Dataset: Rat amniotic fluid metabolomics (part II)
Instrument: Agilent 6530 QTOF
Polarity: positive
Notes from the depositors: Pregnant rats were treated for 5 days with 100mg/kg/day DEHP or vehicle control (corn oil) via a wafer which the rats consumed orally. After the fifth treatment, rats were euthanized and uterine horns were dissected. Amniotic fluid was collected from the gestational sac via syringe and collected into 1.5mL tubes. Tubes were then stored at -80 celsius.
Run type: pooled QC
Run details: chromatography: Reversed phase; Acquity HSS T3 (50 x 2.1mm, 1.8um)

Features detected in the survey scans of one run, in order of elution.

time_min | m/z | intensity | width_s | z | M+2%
23.24 | 802.625 | 3.7e3 | 4 | 1 | 32
23.24 | 534.967 | 3.6e3 | 3 | 2 | -
23.24 | 438.270 | 2.9e3 | 4 | - | -
23.24 | 398.258 | 2.8e3 | 5 | - | -
23.24 | 526.248 | 2.7e3 | 3 | - | -
23.24 | 704.135 | 2.7e3 | 3 | 2 | -
23.24 | 210.162 | 2.5e3 | 3 | - | -
23.24 | 763.624 | 2.1e3 | 2 | - | -
23.24 | 845.581 | 2.1e3 | 4 | 1 | -
23.25 | 681.684 | 1.0e4 | 4 | 1 | 20
23.25 | 724.591 | 5.1e3 | 4 | 1 | 29
23.25 | 240.628 | 4.0e3 | 5 | - | -
23.25 | 552.253 | 2.8e3 | 4 | 1 | 37
23.25 | 337.330 | 2.5e3 | 3 | - | -
23.25 | 190.644 | 2.3e3 | 5 | - | -
23.25 | 412.266 | 7.8e3 | 5 | - | -
23.25 | 419.287 | 4.6e3 | 6 | - | -
23.25 | 465.292 | 3.7e3 | 5 | - | -
23.25 | 435.278 | 2.9e3 | 5 | - | -
23.25 | 418.285 | 2.7e3 | 5 | - | -
23.25 | 407.319 | 2.6e3 | 5 | - | -
23.25 | 377.307 | 2.3e3 | 8 | - | -
23.26 | 369.384 | 1.1e4 | 6 | - | -
23.26 | 399.260 | 2.8e3 | 6 | - | -
23.26 | 377.302 | 2.6e3 | 6 | - | -
23.27 | 441.322 | 6.9e3 | 3 | - | -
23.28 | 185.110 | 5.4e3 | 12 | - | -
23.29 | 192.117 | 1.1e4 | 3 | 2 | -
23.29 | 345.279 | 8.8e3 | 3 | - | -
23.29 | 337.108 | 2.4e3 | 22 | - | -
23.29 | 708.465 | 2.0e3 | 3 | 1 | -
23.30 | 686.450 | 3.1e3 | 3 | 2 | -
23.30 | 425.255 | 2.3e3 | 3 | - | -
23.31 | 642.420 | 5.4e3 | 4 | 2 | -
23.31 | 664.438 | 4.0e3 | 3 | 2 | -
23.31 | 200.134 | 2.2e3 | 15 | - | -
23.31 | 365.261 | 2.1e3 | 3 | - | -
23.32 | 620.413 | 6.1e3 | 3 | 2 | -
23.32 | 642.425 | 5.2e3 | 4 | 2 | -
23.32 | 310.752 | 2.6e3 | 3 | - | -
23.32 | 323.778 | 2.1e3 | 2 | - | -
23.32 | 419.284 | 2.0e3 | 3 | - | -
23.33 | 463.354 | 1.1e4 | 4 | 1 | -
23.33 | 290.237 | 8.9e3 | 2 | 2 | -
23.33 | 196.136 | 8.7e3 | 3 | 2 | -
23.33 | 598.399 | 7.2e3 | 3 | 2 | -
23.33 | 925.513 | 4.6e3 | 22 | 1 | 23
23.33 | 155.611 | 2.5e3 | 4 | - | -
23.33 | 271.262 | 2.0e3 | 3 | - | -
23.34 | 576.387 | 7.5e3 | 3 | 2 | -
23.34 | 220.648 | 4.1e3 | 15 | - | -
23.34 | 295.194 | 3.1e3 | 6 | - | -
23.35 | 554.372 | 8.8e3 | 3 | 2 | -
23.35 | 532.361 | 6.7e3 | 4 | 2 | -
23.35 | 585.358 | 2.8e3 | 3 | 2 | -
23.35 | 607.373 | 2.6e3 | 3 | - | -
23.35 | 211.934 | 2.2e3 | 9 | - | -
23.35 | 599.428 | 2.1e3 | 4 | - | -
23.35 | 386.340 | 4.7e3 | 3 | 1 | -
23.35 | 376.353 | 3.2e3 | 3 | - | -
23.35 | 563.345 | 3.0e3 | 3 | - | -
23.35 | 295.197 | 2.8e3 | 28 | - | -
23.35 | 267.269 | 2.8e3 | 5 | - | -
23.35 | 309.207 | 2.6e3 | 7 | - | -
23.36 | 321.279 | 1.1e4 | 4 | 1 | -
23.36 | 395.226 | 3.1e3 | 3 | - | -
23.37 | 510.347 | 7.5e3 | 4 | 2 | -
23.37 | 188.978 | 6.4e3 | 82 | - | -
23.37 | 488.333 | 5.9e3 | 3 | 2 | -
23.37 | 393.284 | 3.5e3 | 2 | - | -
23.37 | 519.322 | 3.1e3 | 4 | 2 | -
23.37 | 541.339 | 2.7e3 | 4 | - | -
23.37 | 205.124 | 2.5e3 | 3 | - | -
23.38 | 466.335 | 4.8e3 | 3 | - | -
23.38 | 907.733 | 3.9e3 | 4 | - | -
23.38 | 466.823 | 3.0e3 | 3 | - | -
23.38 | 422.306 | 2.1e3 | 6 | - | -
23.38 | 157.084 | 2.1e3 | 38 | - | -
23.38 | 497.311 | 2.0e3 | 2 | - | -
23.39 | 901.725 | 9.5e3 | 34 | 1 | -
23.39 | 465.372 | 7.6e3 | 3 | - | -
23.39 | 865.686 | 5.4e3 | 29 | 1 | -
23.39 | 423.257 | 3.3e3 | 17 | - | -
23.39 | 908.748 | 2.8e3 | 5 | - | -
23.39 | 304.262 | 2.4e3 | 43 | - | -
23.39 | 890.695 | 2.3e3 | 23 | - | -
23.39 | 419.316 | 2.0e3 | 5 | - | -
23.40 | 444.307 | 3.7e3 | 4 | - | -
23.40 | 421.328 | 2.3e3 | 4 | - | -
23.41 | 821.622 | 2.8e3 | 3 | - | -
23.41 | 336.224 | 2.5e3 | 36 | - | -
23.41 | 571.409 | 2.2e3 | 4 | - | -
23.41 | 777.574 | 2.6e3 | 3 | - | -
23.41 | 505.737 | 2.0e3 | 36 | - | -
23.42 | 297.279 | 1.2e4 | 3 | 1 | -
23.42 | 611.407 | 5.9e3 | 3 | - | -
23.42 | 316.253 | 4.4e3 | 2 | - | -
23.42 | 733.545 | 2.3e3 | 4 | 1 | -
23.43 | 374.340 | 9.5e3 | 3 | 1 | -
23.43 | 352.357 | 4.4e3 | 2 | - | -
23.43 | 689.521 | 2.2e3 | 5 | - | -
23.44 | 505.237 | 3.5e3 | 37 | - | -
23.44 | 645.491 | 2.7e3 | 4 | 1 | -
23.45 | 455.333 | 2.2e3 | 3 | - | -
23.46 | 193.125 | 9.4e3 | 3 | 2 | -
23.46 | 347.295 | 5.8e3 | 3 | - | -
23.46 | 369.275 | 3.8e3 | 2 | - | -
23.46 | 939.713 | 3.7e3 | 30 | - | -
23.46 | 601.468 | 2.6e3 | 4 | 1 | -
23.46 | 142.030 | 2.1e3 | 4 | - | -
23.46 | 185.989 | 6.5e3 | 105 | - | -
23.46 | 557.441 | 2.4e3 | 4 | 1 | -
23.46 | 168.016 | 2.3e3 | 13 | - | -
23.46 | 898.717 | 2.0e3 | 30 | - | -
23.47 | 941.721 | 5.9e3 | 25 | - | -
23.47 | 473.360 | 4.3e3 | 4 | 1 | -
23.47 | 433.334 | 2.3e3 | 6 | - | -
23.48 | 167.064 | 5.5e3 | 4 | - | -
23.48 | 139.987 | 5.2e3 | 105 | - | -
23.48 | 513.412 | 2.8e3 | 4 | - | -
23.48 | 946.754 | 2.6e3 | 41 | - | -
23.49 | 633.357 | 6.3e3 | 4 | 2 | -
23.49 | 146.958 | 3.6e3 | 16 | - | -
23.50 | 425.359 | 3.0e3 | 3 | - | -
23.50 | 381.333 | 2.7e3 | 3 | - | -
23.50 | 272.946 | 2.6e3 | 5 | - | -
23.51 | 940.719 | 2.6e3 | 31 | - | -
23.51 | 467.372 | 2.3e3 | 4 | - | -
23.51 | 211.934 | 2.0e3 | 36 | - | -
23.51 | 885.710 | 2.6e3 | 14 | - | -
23.52 | 849.694 | 8.4e3 | 30 | 1 | -
23.52 | 176.953 | 7.5e3 | 79 | - | -
23.52 | 378.256 | 7.4e3 | 4 | 2 | -
23.52 | 147.954 | 5.5e3 | 72 | - | -
23.52 | 717.555 | 3.9e3 | 4 | 1 | -
23.52 | 455.323 | 3.8e3 | 9 | 1 | -
23.52 | 463.264 | 3.8e3 | 12 | 2 | -
23.52 | 889.691 | 3.5e3 | 34 | - | -
23.52 | 942.726 | 3.3e3 | 22 | 1 | -
23.52 | 421.332 | 3.2e3 | 8 | - | -
23.52 | 897.716 | 3.2e3 | 29 | - | -
23.52 | 739.542 | 2.5e3 | 4 | - | -
23.52 | 178.950 | 2.4e3 | 26 | - | -
23.52 | 921.737 | 2.2e3 | 29 | 1 | -
23.53 | 915.707 | 5.3e3 | 27 | - | -
23.53 | 152.947 | 3.7e3 | 47 | - | -
23.53 | 957.721 | 2.5e3 | 9 | - | -
23.55 | 128.981 | 2.3e3 | 15 | - | -
23.56 | 903.728 | 2.5e3 | 23 | - | -
23.56 | 290.932 | 2.0e3 | 16 | - | -
23.56 | 847.680 | 5.8e3 | 39 | - | -
23.56 | 173.962 | 5.5e3 | 130 | - | -
23.56 | 144.977 | 5.4e3 | 28 | - | -
23.56 | 337.107 | 2.1e3 | 22 | - | -
23.57 | 189.656 | 6.3e3 | 4 | 2 | -
23.57 | 214.986 | 2.7e3 | 80 | - | -
23.57 | 191.022 | 2.1e3 | 20 | - | -
23.58 | 701.689 | 9.9e3 | 3 | 1 | -
23.58 | 210.169 | 9.6e3 | 3 | - | -
23.58 | 424.311 | 6.3e3 | 3 | - | -
23.58 | 442.291 | 2.7e3 | 4 | - | -
23.58 | 385.412 | 2.5e3 | 3 | - | -
23.58 | 683.536 | 2.4e3 | 25 | - | -
23.59 | 531.814 | 2.6e3 | 4 | 2 | -
23.59 | 351.255 | 2.1e3 | 4 | - | -
23.60 | 727.561 | 2.8e3 | 6 | - | -
23.60 | 713.570 | 2.3e3 | 23 | - | -
23.60 | 97.968 | 2.1e3 | 6 | - | -
23.61 | 675.545 | 6.9e3 | 3 | 1 | 18
23.61 | 185.110 | 6.1e3 | 9 | - | -
23.61 | 697.529 | 3.7e3 | 3 | 1 | -
23.61 | 601.525 | 2.1e3 | 2 | 1 | -
23.62 | 848.682 | 4.1e3 | 38 | - | -
23.62 | 395.225 | 2.8e3 | 23 | - | -
23.62 | 393.753 | 2.1e3 | 5 | - | -
23.63 | 797.663 | 5.0e3 | 39 | - | -
23.63 | 461.294 | 3.1e3 | 4 | 1 | -
23.63 | 373.311 | 2.1e3 | 2 | - | -
23.64 | 411.430 | 7.0e3 | 3 | 1 | -
23.64 | 422.295 | 5.9e3 | 3 | - | -
23.64 | 450.328 | 5.9e3 | 3 | - | -
23.64 | 223.176 | 5.3e3 | 3 | - | -
23.64 | 397.415 | 3.7e3 | 3 | - | -
23.64 | 437.360 | 3.5e3 | 5 | - | -
23.64 | 424.293 | 3.1e3 | 3 | - | -
23.64 | 461.301 | 2.9e3 | 4 | 1 | -
23.64 | 753.723 | 2.6e3 | 3 | - | -
23.64 | 404.331 | 2.5e3 | 4 | - | -
23.64 | 318.946 | 2.1e3 | 15 | - | -
23.65 | 740.567 | 2.3e3 | 4 | - | -
23.66 | 883.717 | 1.1e4 | 27 | - | -
23.66 | 167.064 | 5.8e3 | 4 | - | -
23.66 | 358.731 | 4.5e3 | 4 | 2 | -
23.66 | 678.505 | 4.4e3 | 4 | 1 | -
23.66 | 377.275 | 3.9e3 | 3 | - | -
23.66 | 700.491 | 2.7e3 | 3 | - | -
23.67 | 899.712 | 3.5e3 | 40 | 1 | -
23.68 | 907.740 | 5.3e3 | 25 | - | -
23.68 | 931.703 | 2.4e3 | 27 | - | -
23.68 | 385.305 | 2.1e3 | 4 | - | -
23.68 | 612.408 | 2.0e3 | 4 | - | -
23.68 | 898.723 | 2.0e3 | 4 | - | -
23.69 | 182.970 | 4.4e3 | 35 | - | -
23.70 | 884.692 | 6.4e3 | 2 | - | -
23.70 | 64.016 | 3.4e3 | 40 | - | -
23.71 | 379.245 | 4.9e3 | 5 | 2 | -
23.71 | 450.790 | 3.4e3 | 4 | 2 | -
23.71 | 412.234 | 3.2e3 | 5 | - | -
23.71 | 885.662 | 3.0e3 | 2 | 1 | 37
23.71 | 785.515 | 2.3e3 | 4 | - | -
23.71 | 380.247 | 2.3e3 | 3 | - | -
23.71 | 418.763 | 2.1e3 | 4 | 2 | -
23.71 | 290.929 | 2.0e3 | 4 | - | -
23.71 | 156.986 | 3.1e3 | 46 | - | -
23.72 | 127.965 | 8.6e3 | 4 | - | -
23.73 | 908.736 | 3.6e3 | 14 | - | -
23.73 | 161.972 | 2.7e3 | 25 | - | -
23.73 | 290.936 | 2.3e3 | 5 | - | -
23.73 | 202.997 | 2.1e3 | 25 | - | -
23.74 | 305.019 | 2.6e3 | 48 | - | -
23.75 | 144.976 | 4.8e3 | 18 | - | -
23.75 | 798.662 | 2.4e3 | 6 | - | -
23.75 | 423.257 | 2.0e3 | 8 | - | -
23.76 | 100.962 | 2.9e3 | 67 | - | -
23.76 | 178.952 | 2.3e3 | 13 | - | -
23.76 | 117.955 | 2.0e3 | 11 | - | -
23.76 | 127.980 | 6.0e3 | 4 | - | -
23.76 | 371.741 | 5.1e3 | 6 | 2 | -
23.76 | 726.513 | 3.5e3 | 4 | - | -
23.76 | 304.947 | 2.2e3 | 6 | - | -
23.76 | 910.728 | 2.0e3 | 17 | - | -
23.77 | 933.716 | 5.8e3 | 35 | 1 | -
23.77 | 74.097 | 2.8e3 | 34 | - | -
23.77 | 463.263 | 2.7e3 | 11 | - | -
23.77 | 229.944 | 2.6e3 | 34 | - | -
23.77 | 879.709 | 2.1e3 | 32 | 1 | -
23.77 | 191.022 | 2.1e3 | 13 | - | -
23.78 | 841.689 | 7.3e3 | 20 | 1 | -
23.78 | 133.930 | 6.7e3 | 79 | - | -
23.78 | 128.982 | 2.0e3 | 9 | - | -
23.79 | 493.224 | 2.8e3 | 24 | - | -
23.79 | 92.967 | 2.4e3 | 54 | - | -
23.80 | 704.551 | 5.5e3 | 6 | 1 | -
23.80 | 520.190 | 2.9e3 | 26 | - | -
23.80 | 741.558 | 2.7e3 | 4 | 1 | -
23.80 | 155.128 | 2.2e3 | 33 | - | -
23.81 | 379.262 | 9.6e3 | 4 | 2 | -
23.81 | 364.256 | 5.7e3 | 4 | - | -
23.81 | 449.366 | 2.8e3 | 4 | - | -
23.81 | 946.761 | 2.1e3 | 4 | - | -
23.81 | 915.731 | 1.0e4 | 2 | 1 | -
23.81 | 719.568 | 7.8e3 | 4 | 1 | 13
23.81 | 502.216 | 6.6e3 | 25 | - | -
23.81 | 263.682 | 6.0e3 | 4 | 2 | -
23.81 | 689.562 | 4.0e3 | 4 | 1 | -
23.81 | 478.421 | 2.2e3 | 3 | - | -
23.82 | 243.168 | 4.8e3 | 4 | - | -
23.82 | 531.337 | 3.3e3 | 2 | 1 | -
23.82 | 463.267 | 2.9e3 | 4 | 2 | -
23.82 | 309.211 | 2.5e3 | 29 | - | -
23.83 | 169.123 | 6.8e3 | 3 | 2 | -
23.83 | 467.207 | 3.7e3 | 24 | - | -
23.83 | 210.150 | 2.7e3 | 4 | - | -
23.84 | 425.341 | 2.1e3 | 4 | - | -
23.85 | 754.540 | 6.4e3 | 5 | 1 | -
23.85 | 569.386 | 3.5e3 | 3 | - | -
23.85 | 128.976 | 2.1e3 | 8 | - | -
23.86 | 396.747 | 5.5e3 | 6 | - | -
23.86 | 397.243 | 3.2e3 | 2 | - | -
23.86 | 647.373 | 2.0e3 | 4 | 2 | -
23.86 | 503.219 | 2.0e3 | 23 | - | -
23.86 | 776.522 | 3.5e3 | 4 | - | -
23.86 | 309.207 | 2.8e3 | 10 | - | -
23.86 | 168.017 | 2.3e3 | 8 | - | -
23.86 | 158.995 | 2.3e3 | 7 | - | -
23.87 | 369.765 | 8.6e3 | 4 | 2 | -
23.87 | 700.573 | 5.1e3 | 4 | 1 | -
23.88 | 304.941 | 2.1e3 | 6 | - | -
23.89 | 384.748 | 7.4e3 | 5 | 2 | -
23.89 | 730.540 | 6.4e3 | 5 | 1 | 21
23.89 | 883.744 | 4.6e3 | 5 | - | -
23.89 | 103.962 | 2.4e3 | 81 | - | -
23.89 | 940.748 | 2.0e3 | 3 | - | -
23.90 | 127.981 | 6.9e3 | 7 | - | -
23.90 | 752.527 | 4.5e3 | 5 | 1 | -
23.90 | 365.319 | 4.3e3 | 3 | - | -
23.90 | 146.958 | 3.5e3 | 38 | - | -
23.90 | 363.307 | 2.3e3 | 4 | - | -
23.90 | 337.110 | 2.2e3 | 8 | - | -
23.91 | 965.725 | 2.4e3 | 18 | 1 | 44
23.91 | 750.574 | 2.4e3 | 5 | 1 | -
23.91 | 191.021 | 2.2e3 | 42 | - | -
23.91 | 214.918 | 6.1e3 | 174 | - | -
23.91 | 883.755 | 4.6e3 | 6 | - | -
23.91 | 916.712 | 3.8e3 | 10 | - | -
23.91 | 382.323 | 3.6e3 | 4 | - | -
23.91 | 394.761 | 3.6e3 | 4 | - | -
23.91 | 463.268 | 2.6e3 | 7 | - | -
23.91 | 965.731 | 2.3e3 | 9 | 1 | 47
23.92 | 750.563 | 2.9e3 | 4 | - | -
23.92 | 395.238 | 2.6e3 | 4 | - | -
23.92 | 295.193 | 2.5e3 | 12 | - | -
23.93 | 178.949 | 2.3e3 | 11 | - | -
23.93 | 128.981 | 2.2e3 | 9 | - | -
23.94 | 882.760 | 1.1e4 | 39 | - | -
23.94 | 135.926 | 4.7e3 | 65 | - | -
23.94 | 309.211 | 2.3e3 | 4 | - | -
23.94 | 318.945 | 2.1e3 | 4 | - | -
23.95 | 892.710 | 9.0e3 | 11 | 1 | -
23.95 | 915.709 | 5.6e3 | 10 | - | -
23.95 | 945.751 | 4.0e3 | 41 | - | -
23.95 | 272.947 | 3.2e3 | 24 | - | -
23.95 | 897.721 | 2.5e3 | 8 | - | -
23.95 | 798.667 | 2.4e3 | 13 | - | -
23.95 | 931.710 | 2.3e3 | 7 | - | -
23.95 | 229.942 | 2.0e3 | 3 | - | -
23.96 | 127.963 | 8.9e3 | 4 | - | -
23.96 | 187.983 | 4.8e3 | 81 | - | -
23.96 | 463.263 | 2.4e3 | 8 | - | -
23.96 | 800.683 | 2.3e3 | 9 | - | -
23.96 | 158.998 | 2.2e3 | 7 | - | -
23.96 | 409.754 | 8.6e3 | 5 | 2 | -
23.96 | 909.719 | 5.4e3 | 11 | - | -
23.96 | 957.718 | 2.5e3 | 26 | - | -
23.96 | 155.127 | 2.2e3 | 12 | - | -
23.96 | 336.221 | 2.2e3 | 6 | - | -
23.96 | 290.932 | 2.1e3 | 14 | - | -
23.97 | 127.957 | 8.9e3 | 19 | - | -
23.97 | 780.550 | 8.0e3 | 10 | 1 | -
23.97 | 941.730 | 3.0e3 | 10 | 1 | 38
23.97 | 445.367 | 2.4e3 | 7 | 1 | -
23.98 | 867.704 | 8.6e3 | 7 | 1 | -
23.98 | 485.362 | 2.5e3 | 5 | - | -
23.98 | 447.382 | 2.2e3 | 6 | - | -
23.99 | 397.755 | 4.8e3 | 12 | 2 | -
23.99 | 748.573 | 2.4e3 | 4 | 1 | -
24.00 | 802.536 | 1.1e4 | 8 | 1 | -
24.00 | 876.547 | 3.4e3 | 4 | - | -
24.00 | 740.529 | 2.3e3 | 6 | - | -
24.00 | 423.247 | 2.2e3 | 3 | - | -
24.01 | 778.532 | 1.1e4 | 6 | - | -
24.01 | 407.767 | 2.6e3 | 6 | - | -
24.01 | 783.522 | 6.7e3 | 5 | 1 | -
24.01 | 776.579 | 3.4e3 | 4 | - | -
24.02 | 756.544 | 1.1e4 | 2 | 2 | -
24.02 | 401.763 | 9.9e3 | 4 | 2 | -
24.02 | 798.534 | 8.3e3 | 3 | - | -
24.02 | 805.506 | 6.2e3 | 3 | - | -
24.02 | 795.512 | 3.4e3 | 5 | - | -
24.02 | 741.529 | 3.2e3 | 4 | - | -
24.02 | 751.533 | 3.1e3 | 3 | 2 | -
24.02 | 800.524 | 2.7e3 | 3 | 1 | -
24.02 | 744.542 | 2.6e3 | 5 | 3 | -
24.02 | 797.488 | 2.5e3 | 4 | - | -
24.02 | 758.551 | 2.2e3 | 2 | - | -
24.02 | 379.254 | 2.1e3 | 5 | - | -
24.02 | 814.535 | 2.1e3 | 6 | 2 | -
24.02 | 422.232 | 2.1e3 | 4 | - | -
24.02 | 759.549 | 2.0e3 | 3 | 2 | -
24.02 | 399.766 | 2.0e3 | 7 | - | -
24.03 | 793.544 | 1.1e4 | 5 | 1 | -
24.03 | 381.251 | 6.5e3 | 5 | 2 | -
24.03 | 731.538 | 6.1e3 | 4 | 2 | -
24.03 | 494.684 | 5.2e3 | 4 | 3 | -
24.03 | 373.261 | 4.9e3 | 4 | 2 | -
24.03 | 807.503 | 3.9e3 | 2 | - | -
24.03 | 788.025 | 3.9e3 | 4 | - | -
24.03 | 855.524 | 3.3e3 | 4 | 1 | 29
24.03 | 782.538 | 3.0e3 | 3 | - | -
24.03 | 742.534 | 2.5e3 | 3 | 1 | -
24.03 | 791.027 | 2.3e3 | 3 | - | -
24.03 | 379.250 | 2.1e3 | 7 | - | -
24.03 | 482.031 | 2.0e3 | 2 | - | -
24.04 | 785.524 | 4.3e3 | 5 | - | -
24.04 | 786.040 | 3.1e3 | 3 | 2 | -
24.04 | 400.248 | 2.1e3 | 4 | - | -
24.05 | 830.565 | 9.1e3 | 6 | 1 | -
24.06 | 434.762 | 7.0e3 | 4 | 2 | -
24.06 | 724.565 | 6.9e3 | 3 | - | -
24.06 | 752.529 | 4.4e3 | 7 | 1 | -
24.08 | 390.371 | 6.5e3 | 3 | 1 | -
24.08 | 368.389 | 4.2e3 | 3 | - | -
24.08 | 849.683 | 3.5e3 | 4 | - | -
24.08 | 934.721 | 3.2e3 | 12 | 1 | -
24.08 | 768.568 | 2.9e3 | 4 | - | -
24.08 | 724.029 | 2.2e3 | 3 | - | -
24.08 | 942.722 | 2.1e3 | 5 | - | -
24.08 | 155.128 | 2.0e3 | 16 | - | -
24.09 | 182.970 | 4.4e3 | 40 | - | -
24.09 | 758.562 | 2.3e3 | 5 | - | -
24.09 | 205.988 | 2.3e3 | 81 | - | -
24.09 | 403.755 | 2.2e3 | 5 | - | -
24.10 | 144.974 | 4.3e3 | 5 | - | -
24.10 | 808.544 | 3.1e3 | 3 | - | -
24.10 | 290.929 | 2.3e3 | 11 | - | -
24.10 | 727.033 | 2.0e3 | 3 | - | -
24.11 | 806.568 | 1.0e4 | 6 | 1 | -
24.11 | 422.762 | 1.0e4 | 4 | 2 | -
24.11 | 796.509 | 5.9e3 | 6 | 1 | -
24.11 | 786.488 | 5.8e3 | 3 | - | -
